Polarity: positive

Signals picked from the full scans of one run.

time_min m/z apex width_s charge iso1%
9.31 143.967 1.7e1 5 - -
9.33 241.889 1.9e1 4 - -
9.34 100.012 6.0e0 13 - -
9.34 102.091 3.0e0 5 - -
9.34 116.974 3.0e0 5 - -
9.34 155.980 4.1e0 5 - -
9.34 109.029 2.0e0 5 - -
9.35 112.516 1.1e1 4 - -
9.36 113.018 1.1e1 13 - -
9.36 225.892 2.0e0 5 - -
9.37 144.979 4.1e0 4 - -
9.38 169.983 1.6e1 10 - -
9.38 174.982 3.0e0 5 - -
9.39 100.510 2.2e1 22 - -
9.39 165.993 1.3e1 4 - -
9.40 130.011 1.1e1 4 - -
9.40 167.984 5.6e0 4 - -
9.41 109.029 2.0e0 5 - -
9.42 101.016 3.0e0 5 - -
9.43 145.933 1.5e1 5 - -
9.43 159.962 1.1e1 4 - -
9.43 182.197 4.1e0 5 - -
9.44 144.984 6.3e0 4 - -
9.44 149.955 5.2e0 5 - -
9.45 114.973 1.1e1 5 - -
9.45 155.995 3.0e0 2 - -
9.45 100.511 2.2e1 21 - -
9.45 171.999 1.1e1 5 - -
9.45 208.955 4.1e0 4 - -
9.46 110.020 3.5e1 95 - -
9.46 101.078 4.1e0 5 - -
9.47 156.968 1.3e1 4 - -
9.48 112.520 1.2e1 8 - -
9.48 139.023 7.1e0 4 - -
9.48 103.960 4.1e0 6 - -
9.48 262.858 3.0e0 4 - -
9.49 143.959 1.1e1 4 - -
9.49 101.507 3.0e0 4 - -
9.50 112.086 4.1e0 6 - -
9.50 100.957 3.0e0 4 - -
9.51 102.129 4.1e0 7 - -
9.52 110.524 6.1e0 5 - -
9.52 433.242 4.1e0 5 - -
9.54 112.958 1.1e1 5 - -
9.54 117.967 8.1e0 3 - -
9.55 140.997 9.6e0 3 - -
9.55 243.887 8.1e0 5 - -
9.55 116.976 5.1e0 5 - -
9.55 228.266 2.0e0 4 - -
9.57 102.129 4.1e0 7 - -
9.57 333.217 3.0e0 6 - -
9.59 111.519 1.4e1 4 - -
9.59 304.909 3.0e0 5 - -
9.60 101.069 6.1e0 3 - -
9.61 149.042 2.0e0 4 - -
9.62 111.986 2.0e1 5 - -
9.62 115.969 2.0e1 12 - -
9.62 113.016 1.0e1 4 - -
9.62 100.016 6.1e0 5 - -
9.63 182.185 3.0e0 5 - -
9.64 137.989 8.1e0 2 - -
9.64 213.891 4.1e0 3 - -
9.65 274.870 5.1e0 4 - -
9.65 100.960 5.1e0 4 - -
9.65 137.968 4.1e0 6 - -
9.65 160.980 3.0e0 4 - -
9.66 156.966 9.9e0 3 - -
9.66 101.506 5.1e0 8 - -
9.66 102.512 3.0e0 5 - -
9.67 159.969 1.2e1 6 - -
9.67 102.093 6.1e0 7 - -
9.67 174.952 2.0e0 5 - -
9.67 111.523 1.8e1 6 - -
9.67 156.975 1.0e1 7 - -
9.69 241.886 1.6e1 6 - -
9.69 131.966 7.1e0 4 - -
9.69 153.944 2.0e0 7 - -
9.70 169.981 1.9e1 10 - -
9.70 114.973 1.3e1 6 - -
9.70 100.012 8.1e0 5 - -
9.70 125.966 7.3e0 4 - -
9.70 223.997 6.1e0 6 - -
9.72 115.970 2.0e1 11 - -
9.72 111.985 1.8e1 10 - -
9.72 101.009 6.1e0 4 - -
9.72 112.520 1.3e1 13 - -
9.72 258.884 1.1e1 3 - -
9.72 101.970 2.0e0 2 - -
9.73 101.509 4.1e0 4 - -
9.73 293.220 4.1e0 4 - -
9.76 111.520 1.3e1 5 - -
9.76 102.133 4.1e0 7 - -
9.78 275.205 8.1e0 5 - -
9.80 149.972 3.3e0 6 - -
9.81 201.009 7.1e0 4 - -
9.81 101.070 6.1e0 4 - -
9.81 110.521 5.9e0 5 - -
9.82 139.993 2.4e1 4 - -
9.82 147.974 6.1e0 5 - -
9.82 139.032 4.1e0 5 - -
9.82 223.991 3.0e0 5 - -
9.83 101.514 6.1e0 5 - -
9.83 131.966 4.1e0 4 - -
9.83 316.102 2.0e0 4 - -
9.84 171.995 1.3e1 7 - -
9.84 126.965 6.1e0 7 - -
9.84 102.134 5.1e0 4 - -
9.85 111.523 2.0e1 12 - -
9.85 142.996 4.1e0 3 - -
9.86 204.983 2.0e0 4 - -
9.87 169.978 1.4e1 4 - -
9.89 182.987 1.8e1 8 - -
9.89 113.012 1.0e1 5 - -
9.89 130.011 1.0e1 3 - -
9.90 141.962 3.9e1 4 - -
9.91 100.508 2.3e1 3 - -
9.91 114.013 6.8e0 7 - -
9.92 143.966 1.4e1 4 - -
9.94 182.982 2.2e1 6 - -
9.95 154.995 1.7e1 3 - -
9.95 303.903 6.4e0 5 - -
9.97 184.990 2.1e1 12 - -
9.97 159.964 1.0e1 4 - -
9.97 114.977 7.5e0 3 - -
9.97 243.888 6.1e0 5 - -
9.98 110.520 7.1e0 6 - -
9.99 258.893 1.1e1 6 - -
10.00 171.993 1.1e1 7 - -
10.02 158.008 1.3e1 8 - -
10.03 116.972 4.1e0 4 - -
10.04 139.988 2.5e1 5 - -
10.04 112.519 1.4e1 6 - -
10.05 159.957 1.2e1 4 - -
10.05 100.016 9.1e0 2 - -
10.05 100.956 3.0e0 5 - -
10.05 139.991 3.0e1 5 - -
10.05 154.992 2.2e1 5 - -
10.05 147.935 3.0e0 3 - -
10.05 207.994 2.0e0 5 - -
10.06 111.983 1.5e1 3 - -
10.06 199.987 8.1e0 6 - -
10.06 102.095 5.1e0 3 - -
10.09 182.977 1.9e1 5 - -
10.09 213.890 5.1e0 5 - -
10.09 102.128 4.1e0 5 - -
10.10 101.068 5.1e0 6 - -
10.11 391.285 7.1e0 4 - -
10.11 195.921 2.0e0 4 - -
10.12 109.025 3.0e0 3 - -
10.13 346.308 2.1e1 4 - -
10.13 360.320 1.2e1 3 - -
10.13 137.965 4.1e0 3 - -
10.13 153.127 3.0e0 4 - -
10.14 140.958 6.1e0 4 - -
10.14 131.966 3.0e0 4 - -
10.15 699.363 2.1e1 4 - -
10.15 678.359 4.1e0 4 - -
10.15 571.218 3.0e0 3 - -
10.15 148.976 2.0e0 4 - -
10.16 130.011 1.1e1 5 - -
10.16 187.955 5.1e0 3 - -
10.16 659.373 3.4e1 6 - -
10.16 730.300 3.1e1 4 - -
10.16 354.273 1.6e1 7 - -
10.16 101.505 5.1e0 4 - -
10.16 153.127 3.0e0 4 - -
10.17 497.320 2.9e1 6 - -
10.17 154.989 1.7e1 5 - -
10.18 139.990 2.5e1 6 - -
10.18 367.154 1.9e1 4 - -
10.18 700.369 1.3e1 7 - -
10.18 102.032 5.1e0 5 - -
10.18 110.527 4.1e0 6 - -
10.19 184.986 2.2e1 6 - -
10.19 143.965 1.7e1 7 - -
10.19 286.898 3.0e0 6 - -
10.20 158.005 1.6e1 7 - -
10.21 101.076 7.1e0 5 - -
10.21 358.155 4.1e0 3 - -
10.21 111.756 3.0e0 4 - -
10.21 151.101 3.0e0 8 - -
10.22 367.149 1.9e1 7 - -
10.22 140.996 1.4e1 4 - -
10.22 100.017 8.1e0 3 - -
10.23 159.968 1.2e1 8 - -
10.23 113.018 1.0e1 7 - -
10.24 110.521 6.1e0 5 - -
10.24 517.349 3.0e0 3 - -
10.26 145.930 7.3e0 6 - -
10.26 137.966 6.1e0 3 - -
10.26 130.006 5.1e0 4 - -
10.27 154.993 1.7e1 6 - -
10.27 111.519 1.8e1 6 - -
10.27 335.254 1.2e1 3 - -
10.27 381.276 1.1e1 3 - -
10.28 184.998 1.3e1 4 - -
10.28 100.078 2.0e0 4 - -
10.29 142.992 9.8e0 3 - -
10.29 149.031 4.1e0 3 - -
10.31 143.968 2.3e1 3 - -
10.31 405.372 4.1e0 5 - -
10.32 111.988 1.3e1 8 - -
10.32 131.968 5.1e0 3 - -
10.33 100.015 7.0e0 6 - -
10.33 190.979 5.1e0 3 - -
10.33 112.523 1.5e1 7 - -
10.34 115.967 1.9e1 5 - -
10.35 111.983 1.7e1 9 - -
10.35 182.980 1.3e1 3 - -
10.36 477.285 1.3e1 5 - -
10.36 159.965 1.2e1 7 - -
10.37 497.319 2.2e1 7 - -
10.38 109.521 3.0e0 3 - -
10.39 731.305 2.0e1 2 - -
10.39 101.073 7.1e0 5 - -
10.39 135.121 5.1e0 4 - -
10.39 137.961 4.1e0 4 - -
10.40 143.960 1.9e1 5 - -
10.40 117.961 1.1e1 10 - -
10.40 182.190 3.0e0 3 - -
10.40 291.190 2.0e0 5 - -
10.41 102.130 6.1e0 5 - -
10.42 154.996 1.3e1 8 - -
10.42 492.267 1.1e1 3 - -
10.42 677.383 8.1e0 5 - -
10.43 617.266 5.1e0 6 - -
10.43 125.966 4.1e0 3 - -
10.43 101.509 4.1e0 4 - -
10.44 128.955 3.5e1 14 - -
10.44 124.958 5.4e0 3 - -
10.45 335.262 3.0e1 7 - -
10.45 140.966 6.1e0 7 - -
10.45 109.034 2.0e0 5 - -
10.46 699.361 3.4e1 11 - -
10.46 243.220 6.1e0 5 - -
10.47 141.962 3.8e1 11 - -
10.47 695.415 2.1e1 6 - -
10.47 596.297 6.1e0 3 - -
10.47 130.009 6.1e0 2 - -
10.50 101.009 9.1e0 4 - -
10.50 117.969 7.3e0 4 - -
10.51 730.293 3.5e1 4 - -
10.51 699.371 2.8e1 7 - -
10.52 139.029 3.0e0 6 - -
10.53 241.891 1.8e1 8 - -
10.54 143.965 1.9e1 7 - -
10.54 122.969 3.0e0 3 - -
10.56 130.015 1.0e1 3 - -
10.57 115.969 2.3e1 5 - -
10.57 113.016 1.8e1 7 - -
10.57 158.014 1.0e1 5 - -
10.57 145.954 8.1e0 4 - -
10.57 355.283 5.1e0 4 - -
10.58 101.511 4.1e0 8 - -
10.59 111.523 2.4e1 8 - -
10.59 114.973 9.1e0 7 - -
10.60 171.993 6.1e0 3 - -
10.60 112.408 2.0e0 5 - -
10.61 128.954 3.6e1 17 - -
10.61 110.520 8.1e0 4 - -
10.61 145.927 8.1e0 8 - -
10.61 243.212 4.1e0 6 - -
10.62 733.327 5.1e0 7 - -
10.62 274.855 3.0e0 4 - -
10.62 113.086 2.0e0 6 - -
10.63 184.986 2.5e1 24 - -
10.63 730.302 2.2e1 3 - -
10.63 139.025 3.0e0 3 - -
10.64 112.523 1.2e1 9 - -
10.65 140.999 1.2e1 4 - -
10.65 100.510 2.9e1 54 - -
10.65 130.005 1.0e1 5 - -
10.65 140.957 7.1e0 5 - -
10.66 335.257 1.6e1 5 - -
10.66 137.961 6.1e0 4 - -
10.66 171.152 3.0e0 6 - -
10.68 110.021 3.3e1 25 - -
10.68 243.896 1.0e1 2 - -
10.68 436.347 2.0e0 8 - -
10.70 353.282 3.3e1 5 - -
10.70 111.520 2.4e1 8 - -
10.70 143.965 2.3e1 3 - -
10.70 112.962 1.7e1 12 - -
10.70 112.519 1.6e1 6 - -
10.71 730.283 1.7e1 4 - -
10.71 145.958 1.2e1 8 - -
10.71 158.006 8.5e0 9 - -
10.71 117.965 8.1e0 5 - -
10.71 115.970 2.4e1 7 - -
10.72 154.957 2.9e0 5 - -
10.72 367.636 2.0e0 5 - -
10.73 241.891 1.9e1 5 - -
10.73 182.988 1.9e1 4 - -
10.73 199.991 8.1e0 4 - -
10.74 368.303 4.1e0 4 - -
10.74 366.172 3.0e0 4 - -
10.75 477.293 1.3e1 3 - -
10.76 699.372 1.3e1 5 - -
10.76 114.966 5.1e0 6 - -
10.77 112.516 1.3e1 8 - -
10.77 573.251 2.0e0 5 - -
10.78 354.950 2.0e0 4 - -
10.79 111.981 1.7e1 6 - -
10.80 130.970 3.6e1 19 - -
10.80 110.019 3.1e1 6 - -
10.81 147.975 6.1e0 3 - -
10.82 241.884 1.8e1 4 - -
10.82 113.019 1.8e1 12 - -
10.82 172.997 2.0e0 2 - -
10.82 149.030 2.0e0 6 - -
10.83 101.077 1.0e1 5 - -
10.85 131.935 5.1e0 4 - -
10.85 126.978 5.1e0 3 - -
10.86 115.969 2.1e1 5 - -
10.86 171.996 8.1e0 7 - -
10.86 286.890 6.1e0 3 - -
10.87 140.998 1.3e1 4 - -
10.87 477.295 1.1e1 3 - -
10.87 259.901 2.0e0 4 - -
10.88 186.962 3.2e1 8 - -
10.88 130.967 2.8e1 6 - -
10.88 117.941 9.1e0 4 - -
10.89 111.520 1.9e1 7 - -
10.90 114.977 7.1e0 7 - -
10.90 102.095 5.1e0 4 - -
10.91 184.990 2.0e1 5 - -
10.91 112.962 1.2e1 5 - -
10.92 115.969 2.2e1 4 - -
10.92 158.008 8.5e0 6 - -
10.92 492.274 5.1e0 6 - -
10.93 101.009 4.1e0 6 - -
10.93 153.013 3.0e0 6 - -
10.93 147.971 3.0e0 7 - -
10.94 519.334 2.5e1 5 - -
10.94 110.520 8.1e0 7 - -
10.95 139.990 3.6e1 23 - -
10.95 111.984 1.3e1 6 - -
10.95 142.964 6.1e0 7 - -
10.95 138.989 5.4e0 5 - -
10.96 487.251 2.5e1 3 - -
10.96 114.015 6.1e0 6 - -
10.96 109.024 4.1e0 3 - -
10.97 111.524 3.0e1 17 - -
10.97 561.187 7.1e0 4 - -
10.97 577.304 4.8e0 4 - -
10.98 102.032 9.1e0 3 - -
10.98 201.014 7.1e0 3 - -
10.98 139.034 2.0e0 5 - -
10.98 154.995 1.8e1 6 - -
10.99 101.507 9.1e0 3 - -
11.00 101.070 7.3e0 10 - -
11.01 159.972 9.1e0 5 - -
11.02 169.984 1.0e1 6 - -
11.03 658.083 2.0e0 4 - -
11.04 128.955 3.2e1 14 - -
11.04 141.986 1.4e1 5 - -
11.04 117.963 7.1e0 4 - -
11.04 125.973 6.1e0 6 - -
11.04 293.225 2.0e0 6 - -
11.04 143.957 1.7e1 5 - -
11.04 600.222 2.0e0 5 - -
11.05 149.953 4.1e0 5 - -
11.06 337.280 1.7e1 4 - -
11.06 101.511 5.1e0 4 - -
11.06 140.959 4.3e0 5 - -
11.07 140.997 2.0e1 7 - -
11.07 256.911 7.1e0 5 - -
11.07 110.525 5.5e0 5 - -
11.07 163.988 3.0e0 6 - -
11.09 112.516 1.5e1 4 - -
11.09 149.953 4.1e0 5 - -
11.09 487.252 2.2e1 6 - -
11.09 241.891 1.7e1 4 - -
11.10 558.170 9.1e0 3 - -
11.10 114.019 6.6e0 4 - -
11.10 146.982 4.1e0 7 - -
11.11 101.002 4.1e0 4 - -
11.12 110.020 3.3e1 19 - -
11.12 505.274 2.1e1 6 - -
11.12 636.241 5.1e0 4 - -
11.12 109.025 4.1e0 4 - -
11.13 186.966 3.6e1 10 - -
11.13 130.971 2.9e1 7 - -
11.13 581.289 1.2e1 5 - -
11.13 287.634 6.2e0 5 - -
11.13 149.950 4.1e0 4 - -
11.14 143.967 2.1e1 5 - -
11.14 165.994 9.5e0 4 - -
11.14 639.222 5.1e0 4 - -
11.14 303.897 4.1e0 4 - -
11.15 240.108 8.1e0 5 - -
11.16 101.069 7.1e0 7 - -
11.16 167.999 2.5e0 3 - -
11.16 114.074 2.0e0 6 - -
11.17 139.992 3.0e1 5 - -
11.17 149.023 5.1e0 5 - -
11.17 303.897 4.1e0 4 - -
11.17 520.131 3.0e0 4 - -
11.18 111.523 2.8e1 19 - -
11.18 633.205 1.3e1 4 - -
